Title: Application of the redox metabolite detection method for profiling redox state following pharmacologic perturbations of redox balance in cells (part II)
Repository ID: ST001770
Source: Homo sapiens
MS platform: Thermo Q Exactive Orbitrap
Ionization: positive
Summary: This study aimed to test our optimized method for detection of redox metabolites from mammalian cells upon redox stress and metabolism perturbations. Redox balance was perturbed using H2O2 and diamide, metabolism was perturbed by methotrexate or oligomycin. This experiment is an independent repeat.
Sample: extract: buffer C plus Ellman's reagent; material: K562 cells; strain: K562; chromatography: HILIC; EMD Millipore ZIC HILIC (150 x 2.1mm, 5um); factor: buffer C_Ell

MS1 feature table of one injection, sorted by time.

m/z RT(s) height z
128.914 1140 3.8e5 -
509.849 1140 3.6e5 -
590.855 1140 3.5e5 -
487.867 1140 3.0e5 -
917.764 1140 2.7e5 -
128.969 1140 2.7e5 -
762.764 1140 2.6e5 -
340.903 1140 2.3e5 -
795.737 1140 2.3e5 -
157.083 1140 2.2e5 -
465.885 1140 2.2e5 1
846.745 1140 2.1e5 -
731.762 1140 1.9e5 -
778.826 1140 1.9e5 -
128.939 1140 1.7e5 -
235.080 1140 1.4e5 -
739.312 1140 1.4e5 2
91.771 1140 6.7e4 -
623.827 1142 9.6e5 -
539.846 1142 9.5e5 -
276.914 1142 9.4e5 -
665.819 1142 8.9e5 -
603.819 1142 8.2e5 -
550.837 1142 8.1e5 -
466.841 1142 8.0e5 -
497.855 1142 7.7e5 -
687.800 1142 7.5e5 -
727.819 1142 6.6e5 -
643.837 1142 6.0e5 -
360.877 1142 5.8e5 -
382.878 1142 5.1e5 -
625.787 1142 5.1e5 -
791.792 1142 4.9e5 -
954.683 1142 4.7e5 -
358.917 1142 4.3e5 -
740.783 1142 4.2e5 -
674.837 1142 4.1e5 -
610.863 1142 4.0e5 -
711.754 1142 3.9e5 -
571.849 1142 3.1e5 -
888.739 1142 3.0e5 -
404.886 1142 2.8e5 -
426.868 1142 2.7e5 -
677.811 1142 2.4e5 1
783.775 1142 2.4e5 -
689.773 1142 2.3e5 -
990.755 1142 2.1e5 -
371.881 1142 2.0e5 -
908.747 1142 2.0e5 -
484.895 1142 2.0e5 -
644.338 1142 1.8e5 -
436.356 1142 1.8e5 -
553.311 1142 1.7e5 -
475.873 1142 1.7e5 -
613.338 1142 1.6e5 -
348.989 1142 1.5e5 -
527.886 1142 1.5e5 -
84.964 1142 1.4e5 -
350.986 1142 1.4e5 -
75.199 1142 1.0e5 -
517.864 1144 3.7e5 -
166.975 1144 3.6e5 -
593.805 1144 2.7e5 -
102.974 1144 1.8e5 -
128.964 1144 1.4e5 -
317.915 1144 1.4e5 -
261.120 1144 1.3e5 -
823.294 1144 1.3e5 -
128.754 1144 1.1e5 -
510.850 1144 1.1e5 -
212.032 1146 9.5e5 -
316.187 1146 5.4e5 -
128.961 1146 4.3e5 -
308.885 1146 1.7e5 -
307.895 1146 1.5e5 -
590.807 1146 8.4e4 -
717.832 1146 6.5e4 -
286.928 1148 2.2e5 -
312.907 1148 1.1e5 -
162.929 1148 1.1e5 -
378.904 1148 9.1e4 -
729.244 1150 3.1e5 1
444.850 1150 8.7e4 -
266.897 1150 8.3e4 -
217.104 1150 7.2e4 -
365.126 1152 1.8e5 -
707.262 1152 1.8e5 -
268.893 1152 1.3e5 -
376.117 1152 6.9e4 -
343.645 1155 2.1e5 -
206.943 1155 1.1e5 -
186.944 1155 8.1e4 -
176.092 1155 6.5e4 -
685.280 1157 4.2e5 1
261.242 1159 4.9e4 -
531.815 1161 5.5e4 -
551.813 1161 5.4e4 -
171.100 1161 4.5e4 -
228.006 1163 6.1e4 -
343.144 1165 5.7e5 -
462.819 1165 2.6e5 -
568.784 1165 1.9e5 -
502.812 1165 1.6e5 -
652.764 1165 6.4e4 -
250.891 1168 1.1e6 -
290.883 1168 8.3e5 -
184.920 1168 4.8e5 -
356.855 1168 4.6e5 -
396.848 1168 4.2e5 -
334.873 1168 1.8e5 -
84.911 1168 7.9e4 -
102.013 1168 4.7e4 -
372.065 1168 4.3e4 -
266.865 1170 8.3e5 -
306.857 1170 5.8e5 -
146.925 1170 3.5e5 -
372.829 1170 3.0e5 -
350.847 1170 1.4e5 -
284.196 1170 1.0e5 -
374.062 1170 5.5e4 -
120.023 1170 5.0e4 -
127.039 1170 5.0e4 -
200.894 1172 5.8e5 -
322.831 1172 4.9e5 -
404.777 1172 2.5e5 -
444.770 1172 1.9e5 -
366.821 1172 1.3e5 -
324.829 1172 7.9e4 -
156.945 1172 6.3e4 -
282.839 1174 9.7e5 -
338.805 1174 4.3e5 -
420.751 1174 2.5e5 -
284.837 1174 2.1e5 -
382.795 1174 1.9e5 -
119.085 1174 1.4e5 -
542.690 1174 1.3e5 -
482.752 1174 1.3e5 -
340.803 1174 1.0e5 -
582.708 1174 8.4e4 -
682.662 1174 8.2e4 -
723.237 1174 6.7e4 -
384.793 1174 6.6e4 -
478.715 1174 6.5e4 -
606.752 1174 6.4e4 -
444.795 1174 5.7e4 -
238.891 1174 5.4e4 -
160.894 1174 4.8e4 -
484.749 1174 4.8e4 -
80.954 1174 4.5e4 -
78.956 1176 5.4e5 -
558.663 1176 1.2e5 -
476.718 1176 1.1e5 -
520.708 1176 1.0e5 -
544.752 1176 8.4e4 -
782.618 1176 8.1e4 -
644.707 1176 7.3e4 -
620.663 1176 6.2e4 -
344.839 1176 6.1e4 -
156.042 1176 5.9e4 -
744.663 1176 5.5e4 -
260.857 1179 2.6e5 -
536.682 1179 1.8e5 -
492.691 1179 1.3e5 -
598.681 1179 1.3e5 -
760.636 1179 9.6e4 -
422.749 1179 8.8e4 -
720.618 1179 6.3e4 -
302.809 1179 5.8e4 -
262.855 1179 5.3e4 -
882.573 1179 5.2e4 -
718.611 1179 4.6e4 -
354.779 1181 6.9e5 -
300.811 1181 5.5e5 -
398.769 1181 3.6e5 -
436.725 1181 3.2e5 -
218.866 1181 2.5e5 -
498.726 1181 2.1e5 -
560.726 1181 2.0e5 -
460.769 1181 1.7e5 -
176.883 1181 1.6e5 -
277.094 1181 1.5e5 -
660.681 1181 1.4e5 -
622.725 1181 1.3e5 -
574.637 1181 1.3e5 -
438.723 1181 1.2e5 -
500.723 1181 8.5e4 -
538.680 1181 7.8e4 -
700.636 1181 7.5e4 -
600.679 1181 6.8e4 -
624.723 1181 6.1e4 -
674.591 1181 6.1e4 -
362.811 1181 5.8e4 -
762.635 1181 5.2e4 -
334.160 1181 4.8e4 -
162.905 1181 4.7e4 -
138.919 1183 3.7e5 -
338.831 1183 3.0e5 -
198.923 1183 2.6e5 -
176.867 1183 2.4e5 -
356.777 1183 2.3e5 -
360.813 1183 2.0e5 -
172.919 1183 1.7e5 -
400.767 1183 1.4e5 -
438.788 1183 1.4e5 -
652.610 1183 1.2e5 -
194.877 1183 1.2e5 -
562.724 1183 9.5e4 -
538.744 1183 8.7e4 -
212.852 1183 8.3e4 -
340.829 1183 8.3e4 -
662.680 1183 8.1e4 -
236.837 1183 7.7e4 -
898.550 1183 6.9e4 -
818.566 1183 6.8e4 -
462.767 1183 6.5e4 -
140.917 1183 6.0e4 -
418.739 1183 5.7e4 -
119.039 1183 4.9e4 -
480.740 1183 4.8e4 -
515.700 1183 4.8e4 -
280.827 1183 4.3e4 -
96.928 1185 1.1e6 -
376.787 1185 1.1e6 -
414.743 1185 8.6e5 -
234.839 1185 5.8e5 -
180.871 1185 5.0e5 -
378.785 1185 3.8e5 -
516.698 1185 2.2e5 -
318.783 1185 1.8e5 -
714.611 1185 1.7e5 1
592.609 1185 1.0e5 -
245.978 1185 9.0e4 -
576.635 1185 7.7e4 -
876.569 1185 7.4e4 -
774.548 1185 5.7e4 -
707.623 1185 5.5e4 -
440.786 1185 5.2e4 -
299.816 1185 5.1e4 -
738.654 1185 4.9e4 -
370.753 1187 1.1e6 -
332.161 1187 5.6e5 1
476.744 1187 4.9e5 -
372.751 1187 4.3e5 -
514.700 1187 4.3e5 -
576.700 1187 4.0e5 -
452.699 1187 3.9e5 -
416.741 1187 3.4e5 -
638.699 1187 3.2e5 -
676.654 1187 2.8e5 -
614.655 1187 2.6e5 1
552.656 1187 2.4e5 1
578.698 1187 2.1e5 -
478.742 1187 2.1e5 -
454.697 1187 2.0e5 -
678.653 1187 1.9e5 -
590.611 1187 1.9e5 -
640.698 1187 1.7e5 -
508.665 1187 1.5e5 -
254.865 1187 1.4e5 -
816.566 1187 1.3e5 -
798.593 1187 1.2e5 -
778.610 1187 1.2e5 -
836.548 1187 9.2e4 -
510.664 1187 9.0e4 -
494.689 1187 8.9e4 -
754.565 1187 8.9e4 -
228.885 1187 7.2e4 -
380.783 1187 6.2e4 -
250.807 1187 5.5e4 -
757.599 1187 5.4e4 -
645.654 1187 5.4e4 -
756.564 1187 5.3e4 -
695.633 1187 5.2e4 -
607.667 1187 4.9e4 -
692.564 1187 4.9e4 -
525.690 1187 4.8e4 -
638.635 1187 4.7e4 -
580.697 1187 4.6e4 -
656.646 1187 4.4e4 -
900.546 1187 4.4e4 -
243.980 1189 6.0e5 1
776.611 1189 1.9e5 -
814.568 1189 1.5e5 -
698.636 1189 1.3e5 -
752.566 1189 1.3e5 -
716.609 1189 1.1e5 -
654.609 1189 1.0e5 -
336.810 1189 1.0e5 -
250.843 1189 1.0e5 -
736.593 1189 9.6e4 -
636.637 1189 9.5e4 -
852.522 1189 8.7e4 -
800.591 1189 8.3e4 -
198.899 1189 8.0e4 -
690.565 1189 7.5e4 -
534.677 1189 7.4e4 1
854.521 1189 7.2e4 -
374.749 1189 6.8e4 -
680.654 1189 6.6e4 -
878.566 1189 6.5e4 -
838.545 1189 6.4e4 -
418.756 1189 5.8e4 -
421.173 1189 5.3e4 -
688.645 1189 5.2e4 -
234.865 1189 5.2e4 -
952.478 1189 4.9e4 -
790.522 1189 4.8e4 -
366.960 1189 4.7e4 -
792.520 1189 4.4e4 -
232.040 1192 2.0e5 -
252.048 1192 1.7e5 -
288.006 1192 7.9e4 -
916.523 1192 5.9e4 -
646.654 1192 5.8e4 -
332.788 1192 5.7e4 -
914.524 1194 5.7e4 -
174.896 1194 5.1e4 -
222.108 1198 5.9e4 -
720.618 1203 4.9e4 -
476.718 1205 6.3e4 -
520.708 1207 4.8e4 -
372.780 1207 4.4e4 -
782.618 1207 4.3e4 -
282.839 1209 3.6e5 -
320.836 1209 7.6e4 -
542.690 1209 7.2e4 -
340.804 1209 6.7e4 -
482.751 1209 6.2e4 -
376.802 1209 5.7e4 -
294.857 1209 5.1e4 -
460.745 1209 4.9e4 -
422.749 1209 4.7e4 -
544.753 1209 4.4e4 -
404.777 1211 8.1e4 -
234.833 1211 5.5e4 -
526.716 1211 4.6e4 -
196.878 1214 7.9e4 -
360.829 1214 5.6e4 -
366.821 1214 4.5e4 -
322.831 1216 1.4e5 -
212.912 1216 7.1e4 -
316.815 1216 6.2e4 -
304.862 1216 5.5e4 -
356.806 1216 5.4e4 -
274.826 1216 4.4e4 -
266.865 1218 2.4e5 -
200.894 1218 2.1e5 -
238.891 1218 1.0e5 -
234.869 1218 7.8e4 -
146.925 1218 6.9e4 -
388.803 1218 5.8e4 -
316.868 1218 4.7e4 -
300.841 1220 6.5e4 -
178.903 1220 6.4e4 -
428.795 1220 4.7e4 -
278.883 1220 4.4e4 -
144.927 1222 9.3e5 -
119.085 1222 1.3e5 -
156.945 1222 1.2e5 -
306.858 1222 9.4e4 -
222.917 1222 8.3e4 -
218.860 1222 6.2e4 -
202.886 1222 4.5e4 -
184.920 1224 1.1e5 -
234.922 1224 6.3e4 -
710.076 1224 5.5e4 -
139.018 1231 4.4e4 -
196.938 1233 9.3e4 -
710.219 1233 5.0e4 -
290.884 1235 5.0e4 -
257.153 1242 4.5e4 -
